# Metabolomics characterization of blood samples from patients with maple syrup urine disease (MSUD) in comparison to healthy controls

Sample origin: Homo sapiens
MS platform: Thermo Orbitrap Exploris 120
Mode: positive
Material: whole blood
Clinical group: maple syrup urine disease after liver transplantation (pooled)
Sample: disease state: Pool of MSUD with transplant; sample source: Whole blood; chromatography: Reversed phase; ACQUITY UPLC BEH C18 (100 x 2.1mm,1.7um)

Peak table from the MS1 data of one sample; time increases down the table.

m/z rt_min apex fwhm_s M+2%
170.9792 0.41 1.1e5 2 -
124.0148 0.41 1.5e6 3 -
145.0346 0.41 1.1e6 3 57
99.5314 0.41 9.0e5 2 -
168.0506 0.41 5.9e5 3 -
161.0121 0.41 3.0e5 2 -
129.9793 0.41 3.0e5 2 -
127.0242 0.41 2.9e5 3 -
170.0298 0.41 2.8e5 3 -
220.9435 0.41 2.7e5 2 -
260.0102 0.41 2.7e5 2 -
265.9033 0.41 2.2e5 3 -
231.0351 0.41 2.1e5 2 -
333.8782 0.41 1.8e5 2 -
225.9866 0.41 1.8e5 2 -
175.0313 0.41 1.8e5 3 -
183.9633 0.41 1.7e5 2 -
165.0356 0.41 1.6e5 2 -
270.9456 0.41 1.6e5 2 -
118.0351 0.41 1.5e5 2 -
273.9496 0.41 1.5e5 3 -
92.5225 0.41 1.3e5 2 -
170.0410 0.41 1.3e5 2 -
258.9635 0.41 1.3e5 2 -
70.5142 0.41 1.2e5 3 -
208.9549 0.41 1.0e5 2 -
111.0097 0.42 1.5e6 2 -
201.9738 0.42 1.3e6 2 15
171.9917 0.42 1.1e6 3 -
68.9821 0.42 9.6e5 2 -
147.0139 0.42 8.9e5 3 20
147.0503 0.42 6.8e5 2 14
162.0074 0.42 6.0e5 3 -
119.0191 0.42 5.2e5 3 -
106.9634 0.42 4.5e5 2 -
259.0149 0.42 4.3e5 2 32
152.0360 0.42 4.0e5 3 -
152.9687 0.42 2.8e5 3 -
190.0023 0.42 2.8e5 3 -
160.9932 0.42 2.7e5 2 -
173.0295 0.42 2.6e5 3 -
238.9541 0.42 2.6e5 2 -
426.9007 0.42 2.6e5 2 -
175.0255 0.42 2.6e5 3 -
194.9812 0.42 2.5e5 2 -
79.5195 0.42 2.5e5 3 -
246.9785 0.42 2.4e5 2 -
99.0336 0.42 2.4e5 2 -
382.9284 0.42 2.3e5 2 -
170.0661 0.42 2.3e5 2 -
163.0278 0.42 2.1e5 2 -
250.9336 0.42 2.1e5 3 -
289.9568 0.42 1.9e5 2 -
317.9006 0.42 1.9e5 2 -
274.9925 0.42 1.6e5 1 -
88.5249 0.42 1.6e5 2 -
263.0099 0.42 1.5e5 2 -
261.0306 0.42 1.5e5 2 -
189.0608 0.42 1.4e5 2 -
496.9090 0.42 1.3e5 1 -
187.0815 0.42 1.2e5 1 -
468.9142 0.42 1.2e5 1 -
184.0280 0.42 1.1e5 2 -
514.9193 0.42 1.1e5 2 -
206.5293 0.42 1.0e5 2 -
286.9585 0.42 1.5e6 2 33
217.9513 0.42 1.3e6 2 -
250.9387 0.42 1.1e6 2 -
330.9310 0.42 1.1e6 2 27
214.9176 0.42 1.0e6 2 -
400.9388 0.42 9.1e5 2 -
198.9400 0.42 8.6e5 2 -
304.9690 0.42 8.3e5 2 39
257.9772 0.42 7.9e5 2 20
239.9666 0.42 7.6e5 2 -
416.9164 0.42 7.3e5 2 -
222.9787 0.42 6.2e5 2 -
302.9361 0.42 5.6e5 2 34
88.9528 0.42 5.2e5 3 -
165.0244 0.42 4.6e5 3 -
142.0350 0.42 4.5e5 2 -
401.9396 0.42 4.4e5 2 -
402.9359 0.42 4.4e5 2 -
182.9622 0.42 4.1e5 2 -
332.9641 0.42 3.8e5 2 42
328.8980 0.42 3.8e5 2 -
512.8863 0.42 2.9e5 2 -
138.9915 0.42 2.7e5 3 -
312.9206 0.42 2.5e5 1 -
284.9256 0.42 2.3e5 2 -
190.9887 0.42 2.3e5 2 -
81.0143 0.42 2.2e5 2 -
175.0451 0.42 2.2e5 3 -
193.0020 0.42 2.1e5 3 -
514.8841 0.42 2.1e5 2 -
403.9374 0.42 2.0e5 3 -
124.9739 0.42 2.0e5 2 -
460.8891 0.42 1.9e5 1 -
268.9480 0.42 1.8e5 2 -
144.9809 0.42 1.7e5 2 -
103.9739 0.42 1.7e5 3 -
147.9897 0.42 1.7e5 3 -
165.0608 0.42 1.5e5 2 -
255.9440 0.42 1.5e5 2 -
414.8835 0.42 1.5e5 2 -
256.9819 0.42 1.5e5 2 -
186.0611 0.42 1.4e5 2 -
248.9764 0.42 1.3e5 2 -
72.0807 0.42 1.3e5 2 -
380.8964 0.42 1.2e5 2 -
558.8563 0.42 1.2e5 1 -
308.2180 0.42 1.1e5 4 -
224.9897 0.42 1.1e5 2 -
175.0280 0.42 1.1e5 2 -
348.9415 0.43 1.1e6 3 25
346.9085 0.43 1.1e6 2 13
442.8783 0.43 6.4e5 2 -
364.9191 0.43 6.3e5 2 -
116.0708 0.43 5.8e5 2 -
398.9060 0.43 5.2e5 2 42
417.9174 0.43 4.0e5 2 -
130.0864 0.43 3.8e5 2 -
418.9136 0.43 2.8e5 2 -
362.8863 0.43 2.1e5 2 -
556.8588 0.43 2.0e5 2 -
287.0574 0.43 2.0e5 1 -
513.8875 0.43 1.8e5 2 -
231.2179 0.43 1.8e5 3 -
528.8638 0.43 1.7e5 2 -
244.2496 0.43 1.3e5 4 -
484.8914 0.43 1.3e5 1 -
139.1231 0.43 1.1e5 16 -
187.1917 0.43 2.7e5 5 -
215.0877 0.43 1.6e5 2 -
557.8603 0.43 1.3e5 2 -
284.9340 0.44 5.5e5 1 -
154.9802 0.44 4.0e5 2 -
152.9471 0.44 3.7e5 2 -
266.9276 0.44 3.6e5 2 -
282.9011 0.44 3.2e5 1 -
284.9384 0.44 2.9e5 2 -
286.9318 0.44 1.9e5 2 -
266.9237 0.44 1.3e5 1 -
502.8347 0.44 8.7e5 1 41
518.8102 0.44 8.6e5 1 -
268.9605 0.44 7.8e5 1 22
334.9107 0.44 7.4e5 1 34
204.9570 0.44 6.4e5 2 -
434.8503 0.44 6.0e5 1 -
486.8605 0.44 5.9e5 1 -
366.8624 0.44 5.0e5 1 -
586.7978 0.44 4.7e5 1 -
418.8734 0.44 4.4e5 1 -
450.8240 0.44 4.3e5 1 -
402.8984 0.44 4.1e5 1 -
220.9345 0.44 4.0e5 2 -
570.8227 0.44 3.9e5 1 50
350.8891 0.44 3.9e5 2 -
534.7870 0.44 3.4e5 1 -
520.8064 0.44 3.3e5 1 -
318.9374 0.44 3.3e5 2 -
554.8481 0.44 3.1e5 1 -
602.7730 0.44 3.0e5 1 -
300.9118 0.44 2.9e5 1 -
488.8577 0.44 2.2e5 1 -
136.9696 0.44 2.1e5 2 -
168.9211 0.44 2.1e5 2 -
420.8704 0.44 2.0e5 1 -
452.8218 0.44 1.9e5 1 -
550.7635 0.44 1.8e5 1 -
352.8828 0.44 1.8e5 1 -
170.9576 0.44 1.7e5 1 -
436.8740 0.44 1.6e5 1 -
298.8790 0.44 1.6e5 1 -
700.7789 0.44 1.3e5 1 -
536.7849 0.44 1.2e5 1 -
440.8672 0.44 1.5e6 2 23
252.8824 0.44 1.0e6 2 -
356.9056 0.44 5.8e5 2 -
338.8419 0.44 5.7e5 2 -
220.9309 0.44 5.0e5 2 -
508.8548 0.44 4.6e5 2 -
324.8621 0.44 4.3e5 2 -
654.7850 0.44 4.1e5 2 -
670.7594 0.44 4.0e5 1 -
272.9444 0.44 3.7e5 2 -
638.8103 0.44 3.7e5 1 -
722.7719 0.44 3.5e5 1 -
738.7464 0.44 3.0e5 2 -
112.0871 0.44 2.9e5 4 -
806.7345 0.44 2.2e5 1 -
656.7831 0.44 2.1e5 1 -
436.8473 0.44 2.1e5 1 -
838.6794 0.44 2.0e5 1 -
706.7978 0.44 1.9e5 1 -
790.7595 0.44 1.9e5 1 -
392.8496 0.44 1.5e5 1 -
308.8883 0.44 1.5e5 1 -
540.8034 0.45 1.6e6 2 36
488.7914 0.45 1.4e6 2 42
